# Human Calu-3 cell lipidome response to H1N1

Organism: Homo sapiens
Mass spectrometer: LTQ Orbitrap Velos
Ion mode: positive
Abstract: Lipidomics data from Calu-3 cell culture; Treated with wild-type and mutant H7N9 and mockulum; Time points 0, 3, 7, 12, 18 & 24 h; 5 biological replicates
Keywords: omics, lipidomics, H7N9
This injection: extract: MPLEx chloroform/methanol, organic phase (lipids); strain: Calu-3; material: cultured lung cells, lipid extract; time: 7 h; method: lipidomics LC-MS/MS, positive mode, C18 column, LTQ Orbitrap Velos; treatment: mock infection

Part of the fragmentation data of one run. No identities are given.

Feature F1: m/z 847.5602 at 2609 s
# mass/charge,Abund
222.0140,23
339.3631,8
459.1804,38
460.0220,10
509.3898,100
586.6188,13
587.4644,20
628.3316,7
641.4375,9
648.5897,11
699.4148,7
724.4927,6
746.6658,15
749.6125,18
788.6558,13
804.7291,7
829.4689,25
830.8767,8

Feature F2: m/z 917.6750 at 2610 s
# mass/charge,Abund
282.9828,13
286.9694,65
363.2110,6
463.1130,5
469.3498,40
470.4318,100
471.4544,55
611.2112,7
635.5733,31
647.3719,5
657.5625,41
675.4449,8
819.5996,5
830.6685,4
881.7965,5
887.8359,4
899.7250,35
900.6134,8

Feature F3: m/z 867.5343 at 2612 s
# mass/charge,Abund
282.9373,41
585.5322,100
607.5242,84
625.5259,15

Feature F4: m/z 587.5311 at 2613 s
# mass/charge,Abund
157.1922,11
159.1641,11
171.0787,12
174.1108,11
203.1536,23
204.2137,17
269.2672,79
270.2295,100
271.2647,40
272.1931,14
282.3268,38
287.2813,31
288.2366,25
299.3562,11
300.3615,12
344.2988,13
355.3828,17
569.5543,21

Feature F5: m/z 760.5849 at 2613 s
# mass/charge,Abund
184.0008,100
575.5253,81
619.5551,5
662.6044,3
742.6091,13

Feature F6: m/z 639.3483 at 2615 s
# mass/charge,Abund
281.1294,2
282.1331,4
311.1408,5
312.1436,7
313.1458,4
337.1920,2
338.1961,3
339.2000,2
367.2025,4
368.2064,9
369.2095,9
376.1152,4
377.1175,3
387.2205,2
431.1743,11
432.1778,27
433.1804,27
639.3469,100

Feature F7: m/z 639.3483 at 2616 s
# mass/charge,Abund
156.9412,10
298.0853,10
311.2796,9
327.2295,12
353.3419,46
355.2770,11
367.3091,12
368.3030,15
370.2642,9
375.1540,15
376.2013,21
377.0739,23
431.2123,13
432.1847,74
433.2199,100
434.1558,23
515.6696,24
583.2750,17

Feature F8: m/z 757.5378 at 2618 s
# mass/charge,Abund
121.1018,3
149.0451,6
155.0104,18
184.0731,100
185.0769,16
186.0778,9
195.0022,9
221.0845,5
262.0497,3
265.2544,3
281.0508,5
299.0653,5
339.2890,34
359.0277,4
415.0336,4

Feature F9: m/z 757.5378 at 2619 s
# mass/charge,Abund
184.0693,31
339.3275,100
529.5471,4
617.4239,4
683.6748,8
698.5012,5
699.3989,4
700.4426,4
728.2966,4
739.6315,40
740.5522,7
757.5333,25

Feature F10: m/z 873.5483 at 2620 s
# mass/charge,Abund
106.1120,5
112.9370,6
184.0731,100
185.0774,10
224.8578,5
228.2241,6
242.1568,6
261.1955,6
271.0154,5
283.0195,33
284.0249,13
285.0229,9
327.0867,5
327.2896,13
405.0240,6
406.7285,6
804.2012,6
814.4980,6

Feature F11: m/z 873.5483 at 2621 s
# mass/charge,Abund
184.0531,9
283.9979,8
506.0347,6
591.6295,6
603.0131,8
613.5378,100
614.4164,7
688.6505,14
689.2577,6
739.5370,6
752.2927,8
786.4675,6
788.7747,6
813.5067,10
829.5172,8
851.1636,6
855.6505,18
856.7800,8

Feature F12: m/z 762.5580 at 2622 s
# mass/charge,Abund
183.9963,17
577.5994,5
603.6752,9
621.5865,100
622.3058,4
744.5952,22

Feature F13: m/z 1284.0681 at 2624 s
# mass/charge,Abund
603.1311,27
621.3739,10
659.2682,16
703.1339,87
775.2538,25
803.1267,100
820.0273,14
931.5363,10
1080.9072,14
1123.5999,16
1201.6884,14
1223.2245,15
1227.1554,10
1228.1449,12
1249.7635,20
1250.8856,18
1265.9224,11
1266.7737,68

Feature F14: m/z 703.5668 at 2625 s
# mass/charge,Abund
184.0845,100
185.0378,12
249.1695,9
340.8983,6
393.2986,15
473.3678,13
481.3381,8
491.1020,23
518.9001,13
547.3806,9
589.1254,14
644.5523,64
659.4253,13
682.0892,6

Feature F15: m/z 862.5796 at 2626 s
# mass/charge,Abund
238.0201,44
240.0778,19
505.2540,40
506.2624,20
523.3481,19
580.3695,71
606.0983,33
663.5110,35
665.5347,22
699.5375,21
700.5239,28
761.6447,52
775.6013,84
806.4998,27
825.8057,29
830.5321,18
844.6875,100
853.6248,25

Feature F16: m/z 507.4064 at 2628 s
# mass/charge,Abund
177.0477,17
223.0120,36
284.1219,15
369.2171,16
395.0536,21
407.4941,20
409.3653,18
418.3293,26
424.1470,14
433.9336,41
435.2578,23
443.3933,15
447.3938,35
450.4427,18
477.2888,16
489.3954,100
490.3191,47
491.1133,20

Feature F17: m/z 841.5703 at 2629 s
# mass/charge,Abund
183.9659,17
484.2225,8
485.2905,12
502.1488,8
503.4005,9
504.2054,12
656.6271,12
668.4281,10
685.7385,10
713.4617,11
722.4401,12
743.5607,9
765.3206,13
767.5173,100
781.8419,17
805.6218,14
823.6919,62
824.6198,19

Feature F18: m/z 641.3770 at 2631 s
# mass/charge,Abund
183.0536,6
270.2521,6
283.1936,6
291.3468,10
341.3497,6
353.3362,26
354.2906,25
355.3010,8
371.1844,6
385.3622,6
485.5313,9
508.7238,8
517.4854,100
596.7138,6
606.3508,6
620.0253,16
624.3843,9
625.6031,6

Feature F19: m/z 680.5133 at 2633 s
# mass/charge,Abund
184.0732,100
185.0768,28
186.0775,13

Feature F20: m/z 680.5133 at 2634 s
# mass/charge,Abund
183.9851,100
185.0040,28
186.1148,18
383.6763,5
663.7958,3

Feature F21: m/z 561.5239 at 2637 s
# mass/charge,Abund
123.0518,28
165.1139,44
191.1550,50
223.2417,26
225.1924,53
263.2360,62
265.2631,32
281.3003,100
289.2543,70
307.2467,21
319.2927,61
321.3881,36
423.3042,34
470.4490,33
488.0516,30
507.4220,28
514.3286,26
543.2789,94

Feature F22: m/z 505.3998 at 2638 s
# mass/charge,Abund
361.0834,25
378.2636,86
393.2188,47
470.5091,66
476.2084,63
487.2491,100
488.5176,42
489.2235,87

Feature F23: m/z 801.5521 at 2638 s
# mass/charge,Abund
184.0094,100
306.0112,18
321.0500,20
459.3071,13
461.2661,16
462.4538,18
478.2570,30
496.4683,46
600.4698,22
618.3638,23
620.6251,20
728.4556,12
741.7921,71
742.5067,64
743.8981,18
783.5693,63
784.4144,25
797.8121,35

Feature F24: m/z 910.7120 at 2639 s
# mass/charge,Abund
184.0732,14
283.0186,100
284.0217,13
285.0232,3
627.5244,4
628.5369,14
650.4500,14

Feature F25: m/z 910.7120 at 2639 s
# mass/charge,Abund
282.9610,36
284.0119,7
627.5723,3
628.5402,16
649.5378,12
650.5398,100
651.5799,10
668.5984,8
748.4856,3
892.6470,5

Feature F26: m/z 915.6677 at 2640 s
# mass/charge,Abund
287.0299,28
469.3705,100
879.7922,3
897.6733,4

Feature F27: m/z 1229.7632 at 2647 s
# mass/charge,Abund
540.6227,18
572.4102,16
624.8517,19
726.6054,18
867.8713,27
889.8407,20
903.6364,21
929.5419,30
938.5062,28
1000.2096,25
1008.3782,17
1049.8519,15
1135.8262,19
1154.6862,16
1186.5426,45
1195.4659,18
1211.8440,100
1212.8878,15

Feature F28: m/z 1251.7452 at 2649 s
# mass/charge,Abund
388.1228,1
389.1254,1
884.6080,4
885.6104,10
886.6128,11
1046.6565,1
1047.6630,3
1048.6649,6
1251.7455,100

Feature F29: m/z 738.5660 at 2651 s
# mass/charge,Abund
154.9415,17
184.0810,35
185.0341,8
205.0889,7
210.9776,17
247.2219,20
265.2074,74
285.2806,14
303.2207,44
321.2371,19
401.1887,27
419.2186,26
457.3482,21
475.3322,39
529.5026,8
603.5692,100
604.2073,7
680.5408,13

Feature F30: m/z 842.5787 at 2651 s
# mass/charge,Abund
184.0731,56
185.0765,4
203.0511,3
265.0092,7
283.0187,100
401.2421,5
561.5247,19
601.5089,5
